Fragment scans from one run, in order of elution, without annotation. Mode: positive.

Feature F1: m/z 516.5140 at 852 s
- >70%: 516.5081
- 10-30%: 109.1025 116.0488 124.1124 150.1294 217.1022 226.9468 244.9772 336.1416 476.4163 480.3691 514.5201
- <10%: 122.0964 194.1051 270.3241 350.1648 350.3101 362.9261 477.3250 478.4039 502.3457 514.3547

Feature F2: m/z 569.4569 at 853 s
- >70%: 569.4548
- 10-30%: 150.1274 226.9472 282.2796 328.3255 566.5657
- <10%: 300.2941 301.3074 310.3077 311.3116 329.3205 336.9220 362.9348 366.1364 430.9174 435.4042 521.5811 526.4143 528.4104 566.4645 567.3317 567.5856

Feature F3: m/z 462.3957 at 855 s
- >70%: 462.3932
- 10-30%: 167.9937 240.2326
- <10%: 135.0015 158.9597 168.9952 204.0846 218.9156 223.1555 241.2387 242.2889 255.9298 269.2654 270.9794 324.8867 398.0772 419.3512 420.9870 421.3574 427.2948 445.3354 460.3008

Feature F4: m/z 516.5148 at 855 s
- >70%: 150.1284
- 10-30%: 107.9685 135.1079 208.1131 242.9198 244.9713 315.0010 332.2384 352.8930 381.3183 448.4066 473.3656 475.3277 476.3001 479.3570 486.4168 513.3522 514.4030 514.4370 514.4884 514.5424 516.5204

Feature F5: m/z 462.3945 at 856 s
- >70%: 462.3919
- 10-30%: 167.9919 226.9528 240.2333 241.2350 421.3417
- <10%: 107.0830 141.0757 150.1304 158.9656 159.9698 184.1706 290.1946 294.9364 385.2100 393.2070 394.1948 394.8911 419.3215 433.3464 460.1255 460.4096

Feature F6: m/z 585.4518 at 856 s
- >70%: 585.4475
- 10-30%: 150.1312 151.1283 172.1260 226.9528 319.3250 380.9603 383.9221 527.3930 545.4709 568.4788 582.4887 582.6134 583.4385 583.5744
- <10%: 135.0061 193.9914 326.3155 406.3063 487.3955 543.4250 566.4721

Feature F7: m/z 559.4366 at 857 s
- >70%: 559.4341
- 10-30%: 150.1267
- <10%: 121.0973 135.0083 136.1089 205.0815 291.1786 302.2232 307.3165 379.9083 417.3438 420.8802 457.3726 516.3499 518.9897 521.3561 537.2927 543.4874 556.4763 556.5599 557.4064 557.4757

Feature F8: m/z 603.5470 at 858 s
- >70%: 150.1276 603.5466
- 10-30%: 136.1112 172.1077 177.1677 217.1198 226.9648 243.1304 268.9581 280.1530 405.2991 475.3878 481.4165 537.2512 557.4905 565.2974 600.4768 600.5472 601.4362 601.4847 601.5411 601.7203

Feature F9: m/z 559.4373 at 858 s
- >70%: 559.4320
- <10%: 135.0027 137.0159 150.1274 183.1012 191.1772 205.0868 218.9418 226.9512 307.1507 310.3109 457.3630 475.3675 475.4027 517.4495 520.2828 556.4581 556.4922 556.5587 557.3074 557.3974 557.4479

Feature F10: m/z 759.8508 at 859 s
- >70%: 150.1286
- 30-70%: 151.1315 184.0727 759.8405
- 10-30%: 226.9461 264.2677 310.3138 349.1899 447.2857 551.4968 559.9038 699.5834 718.5842 719.1017 719.5818 755.6922 756.5531 756.5954 756.6423 757.5871 757.6389 758.0016

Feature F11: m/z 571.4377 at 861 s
- >70%: 571.4351
- 30-70%: 471.3448 569.4542
- 10-30%: 472.3462 486.3676 487.3695
- <10%: 102.0910 150.1254 175.0715 240.9078 270.9837 302.0057 380.1571 411.3246 432.9207 473.3505 474.3345 501.4056 528.4167 568.5797 569.3853 569.5703

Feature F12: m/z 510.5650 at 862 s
- >70%: 508.5822
- 10-30%: 471.3610 508.4900 510.5634
- <10%: 97.1002 120.9885 200.1798 214.1859 238.2494 247.1597 254.2929 256.2909 258.2797 284.2957 285.3033 421.3750 470.2129 490.5361 506.5635 507.4356 508.3972 508.7272

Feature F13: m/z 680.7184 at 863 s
- >70%: 150.1278
- 30-70%: 680.7101
- 10-30%: 115.0946 134.0965 135.0034 135.1055 136.1090 140.1483 151.1320 158.9646 160.0781 164.1450 200.9550 216.9192 270.9782 474.9228 550.6469 615.4921 641.0261 641.5659 678.4487 678.6996

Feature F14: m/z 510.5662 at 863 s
- >70%: 508.5780
- 10-30%: 256.3085 492.4739 508.4893 510.5666
- <10%: 135.0060 137.1348 168.1751 201.1948 213.1123 255.2965 256.2873 284.3007 288.1710 445.0160 464.5206 471.3706 487.3474 507.4365 508.2557 508.4006 508.7592

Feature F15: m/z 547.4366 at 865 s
- >70%: 359.2033 547.4334
- 30-70%: 361.1991 491.3671 504.3246 544.5387 545.5401
- 10-30%: 136.1164 150.1261 289.1276 309.2104 329.1778 360.2056 447.3862 504.4175 505.4331 506.3316 527.2512 544.4754 545.3512 545.3904 545.4809

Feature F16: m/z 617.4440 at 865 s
- >70%: 617.4368
- 30-70%: 150.1277
- 10-30%: 151.1299 417.2989 471.3737 614.4485 614.5524 615.4777 615.5463
- <10%: 122.1007 136.1147 195.1044 217.1042 274.9310 409.3365 419.2974 459.3913 515.3773 543.4476 574.4539 579.4568 615.5233

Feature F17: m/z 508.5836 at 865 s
- >70%: 508.5811
- 10-30%: 505.4284 506.4727
- <10%: 150.1279 172.1129 199.1785 242.2963 254.2794 255.2815 270.3274 282.2955 327.3839 411.4894 442.9104 464.3656 470.2941 487.2019 490.5554 492.4603 503.5014 505.5191 506.5641

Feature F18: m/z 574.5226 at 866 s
- >70%: 574.5181
- 30-70%: 150.1273 572.5126
- 10-30%: 96.0927 135.0067 151.1318 200.9463 301.9083 319.1577 346.1246 362.2059 421.3416 486.3545 506.4396 531.4478 535.0252 535.4013 545.9442 556.6965 571.4186 572.4024 572.4409

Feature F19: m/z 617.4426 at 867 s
- >70%: 150.1274 617.4410
- 30-70%: 615.4760
- 10-30%: 151.1279 158.9619 221.0166 226.8746 249.9233 255.1161 316.8791 409.3202 417.2893 501.3542 515.4454 534.4359 540.0190 577.4430 587.4480 598.5460 614.4728 614.5477 615.5342

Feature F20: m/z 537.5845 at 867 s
- >70%: 537.5810
- 10-30%: 158.9625 492.5427 499.3954 534.4670 535.5032
- <10%: 129.9862 150.1668 156.1789 197.9753 218.1972 254.2744 265.9560 270.9754 271.2867 282.2753 284.2909 286.3053 362.9409 375.3754 401.9365 493.5501

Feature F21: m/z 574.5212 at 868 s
- >70%: 574.5168
- 30-70%: 150.1293 571.4268 572.4431 572.5192
- 10-30%: 136.1134 151.1306 243.9470 301.9082 333.9630 362.2588 369.2008 404.3307 404.9151 519.2523 521.6041 535.3916 537.9105 540.3643 549.7077 558.5008 572.3901

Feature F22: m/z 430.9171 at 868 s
- >70%: 226.9518
- 10-30%: 159.9699
- <10%: 105.0723 158.9676 225.0591 227.9604 228.9541 235.2636 294.9382 297.9005 346.2509 362.9150 365.1325 397.2871 397.3149 397.3744 413.2560 422.7486 428.3030 428.3319 429.3251

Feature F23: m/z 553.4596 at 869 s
- >70%: 553.4556
- 30-70%: 550.6315 551.6317
- 10-30%: 264.2725 493.8538 510.4886 534.5165 550.4769
- <10%: 96.0831 298.3506 309.9915 311.2894 336.9232 457.3467 484.2901 500.3810 508.5519 511.3809 539.4727 550.4274 550.5353 551.5299

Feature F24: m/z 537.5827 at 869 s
- >70%: 537.5784
- 10-30%: 200.9493 221.9766 336.9296 492.5482 495.3690 534.4780 535.4960
- <10%: 165.0936 250.2479 254.2798 262.0868 262.2587 336.2843 404.8597 482.5267 494.5219 497.3630 521.5629 529.9284 535.4000 535.5453

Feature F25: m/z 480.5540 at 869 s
- >70%: 480.5500
- <10%: 120.9971 200.9492 216.9263 226.2578 226.9530 240.2839 257.2983 268.2699 284.3405 361.2787 368.3375 409.3930 430.2490 441.1366 441.3038 461.2960 467.3297 477.4113 478.3256 478.5407 478.9962

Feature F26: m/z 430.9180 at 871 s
- >70%: 226.9534
- 30-70%: 158.9664
- 10-30%: 148.1203 150.1315
- <10%: 90.9779 136.1122 166.0692 211.1167 227.9570 228.9546 261.0650 294.9366 304.2008 307.0538 311.2950 318.1478 319.1425 345.8979 385.8577 389.1249 428.4213 429.2208

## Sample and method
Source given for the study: mixed oral bacterial isolates
Instrument: maXis
Preparation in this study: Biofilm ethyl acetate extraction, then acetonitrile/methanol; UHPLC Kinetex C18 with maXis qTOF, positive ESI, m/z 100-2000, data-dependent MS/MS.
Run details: material: biofilm extract
Data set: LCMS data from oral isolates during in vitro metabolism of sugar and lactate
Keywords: oral bacteria
